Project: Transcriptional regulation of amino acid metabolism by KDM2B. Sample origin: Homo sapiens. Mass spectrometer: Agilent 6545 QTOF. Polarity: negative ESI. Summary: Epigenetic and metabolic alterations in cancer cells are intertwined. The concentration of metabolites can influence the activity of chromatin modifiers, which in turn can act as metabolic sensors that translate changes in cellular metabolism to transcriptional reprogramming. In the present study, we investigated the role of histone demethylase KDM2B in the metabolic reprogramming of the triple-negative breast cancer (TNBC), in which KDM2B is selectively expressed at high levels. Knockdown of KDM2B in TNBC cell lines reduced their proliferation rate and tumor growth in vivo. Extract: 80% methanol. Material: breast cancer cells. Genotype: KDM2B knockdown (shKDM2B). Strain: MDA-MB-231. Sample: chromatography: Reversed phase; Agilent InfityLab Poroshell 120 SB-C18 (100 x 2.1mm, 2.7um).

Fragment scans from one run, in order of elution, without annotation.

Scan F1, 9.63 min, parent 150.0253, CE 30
peak(62.0149, 5); peak(104.0196, 73); peak(105.0158, 100); peak(131.0123, 16)

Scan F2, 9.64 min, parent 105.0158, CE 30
peak(57.9981, 88); peak(59.6003, 75); peak(60.6335, 74); peak(68.6336, 77); peak(72.0718, 99); peak(78.7164, 73); peak(79.8148, 74); peak(97.7199, 100)

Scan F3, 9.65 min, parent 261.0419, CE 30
peak(129.0198, 25); peak(130.0166, 100); peak(131.0123, 59); peak(187.0963, 2); peak(216.0382, 3); peak(217.0356, 18); peak(218.0308, 26); peak(219.0265, 4); peak(220.9834, 2); peak(243.0303, 9); peak(244.0289, 9); peak(261.0433, 11)

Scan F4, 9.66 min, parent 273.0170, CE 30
peak(59.0125, 13); peak(72.9473, 10); peak(87.0075, 15); peak(129.0198, 40); peak(130.0152, 25); peak(142.9910, 20); peak(169.0077, 100); peak(180.9899, 20); peak(189.0137, 58); peak(208.9846, 22); peak(212.9959, 21); peak(230.0521, 15); peak(232.9857, 50); peak(252.9900, 32); peak(268.0753, 13)

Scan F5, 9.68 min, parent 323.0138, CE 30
peak(55.0163, 4); peak(78.9580, 7); peak(85.1092, 5); peak(105.1098, 5); peak(178.9927, 12); peak(198.9982, 100); peak(219.0052, 60); peak(222.9812, 8); peak(239.0098, 18); peak(242.9876, 11); peak(259.0232, 6); peak(262.9947, 11); peak(311.8057, 6); peak(313.1154, 5); peak(320.0550, 6)

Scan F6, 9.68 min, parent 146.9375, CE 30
peak(53.1180, 78); peak(70.1540, 100); peak(75.4474, 73)

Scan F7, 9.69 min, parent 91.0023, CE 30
peak(60.9527, 24); peak(68.8342, 25); peak(70.4324, 100); peak(75.1469, 23); peak(75.8619, 25); peak(85.6841, 24)

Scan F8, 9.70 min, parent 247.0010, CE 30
peak(68.9943, 27); peak(92.9945, 19); peak(94.9938, 14); peak(112.9849, 58); peak(115.0191, 27); peak(130.0166, 14); peak(131.0123, 12); peak(133.0076, 9); peak(173.0269, 18); peak(174.0237, 29); peak(176.9972, 100); peak(198.9983, 7); peak(201.0206, 25); peak(202.0200, 30); peak(203.0340, 9); peak(206.9874, 18); peak(216.0385, 6); peak(217.0361, 35); peak(218.0309, 51); peak(219.0299, 9); peak(226.9950, 17); peak(246.9997, 21)

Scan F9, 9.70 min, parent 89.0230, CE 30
peak(56.8621, 5); peak(59.0125, 6); peak(71.2804, 9); peak(75.2334, 4); peak(78.1904, 5); peak(89.0233, 100)

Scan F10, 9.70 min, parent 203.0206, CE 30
peak(116.9945, 3); peak(129.0196, 8); peak(130.0164, 19); peak(131.0123, 3); peak(157.0150, 37); peak(158.0106, 100); peak(174.0243, 3); peak(182.9882, 5)

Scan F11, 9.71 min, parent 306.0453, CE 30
peak(130.0152, 13); peak(131.0119, 14); peak(154.9915, 7); peak(173.0269, 10); peak(174.0222, 100); peak(175.0194, 100); peak(181.0084, 7); peak(201.0132, 5); peak(218.0310, 4); peak(219.0268, 4); peak(220.9830, 10); peak(223.0002, 4); peak(229.1361, 19); peak(243.0307, 5); peak(244.0256, 10); peak(245.0230, 4); peak(261.0396, 4); peak(262.0384, 20); peak(263.0352, 13); peak(287.0396, 27); peak(288.0340, 77); peak(289.0328, 23)

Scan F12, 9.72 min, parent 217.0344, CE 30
peak(72.1048, 1); peak(85.0125, 1); peak(86.0085, 5); peak(87.0051, 7); peak(103.9240, 1); peak(113.1308, 1); peak(131.0123, 1); peak(132.9901, 1); peak(144.0314, 1); peak(145.0284, 1); peak(152.9959, 1); peak(170.9094, 1); peak(171.0302, 1); peak(172.0272, 3); peak(175.1621, 1); peak(176.9948, 2); peak(197.0027, 3); peak(199.0223, 2); peak(200.0198, 4); peak(217.0329, 100)

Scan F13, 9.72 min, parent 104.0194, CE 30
peak(70.1144, 89); peak(72.9473, 100); peak(91.1421, 87)

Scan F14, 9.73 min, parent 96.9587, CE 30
peak(78.9574, 64); peak(79.9556, 5); peak(96.9584, 100)

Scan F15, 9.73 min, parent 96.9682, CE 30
peak(78.9574, 100); peak(79.9556, 6)

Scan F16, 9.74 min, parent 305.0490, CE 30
peak(130.0167, 13); peak(131.0123, 10); peak(154.9915, 9); peak(161.0010, 3); peak(173.0268, 36); peak(174.0241, 100); peak(175.0194, 42); peak(181.0080, 20); peak(192.9899, 4); peak(201.0132, 11); peak(204.9909, 3); peak(220.9830, 15); peak(224.9971, 5); peak(243.0307, 8); peak(244.0256, 7); peak(244.9830, 5); peak(261.0396, 10); peak(262.0386, 13); peak(264.9882, 5); peak(286.0412, 8); peak(287.0389, 50); peak(288.0337, 37)

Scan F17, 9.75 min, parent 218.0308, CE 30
peak(86.0085, 2); peak(87.0051, 5); peak(112.9837, 1); peak(145.0284, 1); peak(170.9857, 1); peak(172.0275, 2); peak(173.0245, 2); peak(178.9927, 1); peak(198.9983, 1); peak(200.0194, 2); peak(201.0159, 1); peak(218.0310, 100)

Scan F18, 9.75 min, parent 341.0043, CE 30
peak(52.9777, 5); peak(158.0523, 5); peak(216.9902, 100); peak(236.9965, 78); peak(257.0027, 12); peak(260.9796, 6)

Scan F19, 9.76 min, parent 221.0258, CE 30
peak(87.9238, 5); peak(89.0042, 10); peak(92.9947, 11); peak(103.9190, 12); peak(113.0008, 9); peak(130.0166, 6); peak(131.0123, 11); peak(137.0004, 11); peak(145.0268, 8); peak(154.9912, 28); peak(157.0058, 11); peak(160.9855, 12); peak(174.0225, 34); peak(175.0193, 100); peak(176.0184, 8); peak(180.9899, 10); peak(185.8742, 21); peak(191.0140, 8); peak(192.9873, 6); peak(201.0159, 10); peak(207.2447, 5)

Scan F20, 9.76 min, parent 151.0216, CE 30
peak(72.9473, 4); peak(104.0195, 18); peak(105.0158, 100); peak(107.0486, 4); peak(122.9501, 5); peak(131.0123, 16)

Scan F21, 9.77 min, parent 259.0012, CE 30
peak(78.0372, 3); peak(102.9472, 4); peak(128.0231, 22); peak(129.0197, 100); peak(130.0165, 83); peak(131.0123, 7); peak(146.9373, 10); peak(154.9914, 43); peak(170.9878, 4); peak(174.9973, 47); peak(192.9899, 5); peak(195.0069, 10); peak(198.9824, 9); peak(215.0391, 4); peak(216.0386, 24); peak(217.0326, 17); peak(218.9869, 10); peak(238.9958, 7); peak(241.0379, 4); peak(242.0348, 14); peak(259.0034, 7)

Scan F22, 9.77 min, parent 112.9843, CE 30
peak(68.9942, 100); peak(112.9847, 6)

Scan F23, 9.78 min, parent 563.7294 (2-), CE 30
peak(95.0236, 13); peak(97.7199, 13); peak(127.0507, 11); peak(128.0344, 8); peak(257.0926, 20); peak(300.1721, 8); peak(332.1275, 78); peak(333.1292, 12); peak(376.2044, 6); peak(388.2014, 15); peak(406.2077, 45); peak(407.2122, 8); peak(412.1197, 8); peak(430.1313, 9); peak(447.1534, 32); peak(448.1602, 6); peak(504.2615, 7); peak(535.2654, 100); peak(536.2774, 31); peak(544.1682, 26); peak(547.2680, 6); peak(562.1867, 9)

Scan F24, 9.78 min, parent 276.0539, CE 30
peak(70.9731, 5); peak(129.0198, 9); peak(130.0165, 66); peak(131.0123, 100); peak(140.9946, 4); peak(143.0348, 5); peak(144.0313, 29); peak(145.0284, 49); peak(170.0711, 3); peak(172.0424, 3); peak(192.9896, 63); peak(212.9959, 11); peak(214.9942, 3); peak(216.9904, 5); peak(218.0310, 4); peak(231.0515, 6); peak(232.0474, 26); peak(233.0427, 16); peak(236.9968, 4); peak(244.0256, 6); peak(258.0454, 11); peak(276.0549, 12)

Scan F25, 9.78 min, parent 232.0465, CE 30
peak(83.0487, 11); peak(87.0051, 6); peak(99.9243, 12); peak(101.0031, 14); peak(102.0036, 16); peak(115.9193, 11); peak(116.9273, 5); peak(118.9906, 3); peak(127.0385, 4); peak(130.9909, 3); peak(144.9225, 7); peak(164.9957, 5); peak(186.9339, 3); peak(187.9416, 5); peak(189.0215, 3); peak(190.9915, 5); peak(192.9899, 8); peak(204.9881, 3); peak(210.9992, 6); peak(212.9959, 4); peak(218.9254, 4); peak(232.0474, 100)

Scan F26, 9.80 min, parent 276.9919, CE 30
peak(99.9641, 2); peak(130.0153, 35); peak(131.0124, 96); peak(144.0314, 11); peak(145.0284, 55); peak(146.0108, 6); peak(147.0082, 4); peak(163.0372, 2); peak(192.9899, 100); peak(212.9961, 19); peak(216.9904, 5); peak(232.0468, 16); peak(233.0433, 20); peak(236.9968, 9); peak(245.0230, 5); peak(257.0066, 3); peak(258.0414, 6); peak(259.0390, 7)

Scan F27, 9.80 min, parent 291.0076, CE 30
peak(129.0198, 4); peak(130.0162, 22); peak(131.0123, 17); peak(145.0284, 13); peak(166.9917, 15); peak(182.9879, 6); peak(186.9969, 100); peak(202.9929, 4); peak(204.9909, 6); peak(207.0043, 42); peak(210.9818, 5); peak(217.0329, 6); peak(218.0310, 7); peak(227.0112, 11); peak(230.9883, 9); peak(244.0293, 8)

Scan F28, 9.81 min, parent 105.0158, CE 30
peak(66.8107, 51); peak(72.1560, 100); peak(98.5460, 47); peak(102.1200, 50)

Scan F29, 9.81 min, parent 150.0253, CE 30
peak(72.9473, 6); peak(78.9987, 5); peak(102.9997, 4); peak(104.0197, 59); peak(105.0158, 100); peak(122.9514, 5); peak(130.0152, 10); peak(131.0123, 18)

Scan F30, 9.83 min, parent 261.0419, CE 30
peak(129.0198, 27); peak(130.0166, 100); peak(131.0123, 62); peak(216.0385, 2); peak(217.0356, 16); peak(218.0307, 25); peak(219.0269, 3); peak(243.0305, 10); peak(244.0289, 8); peak(261.0433, 9)
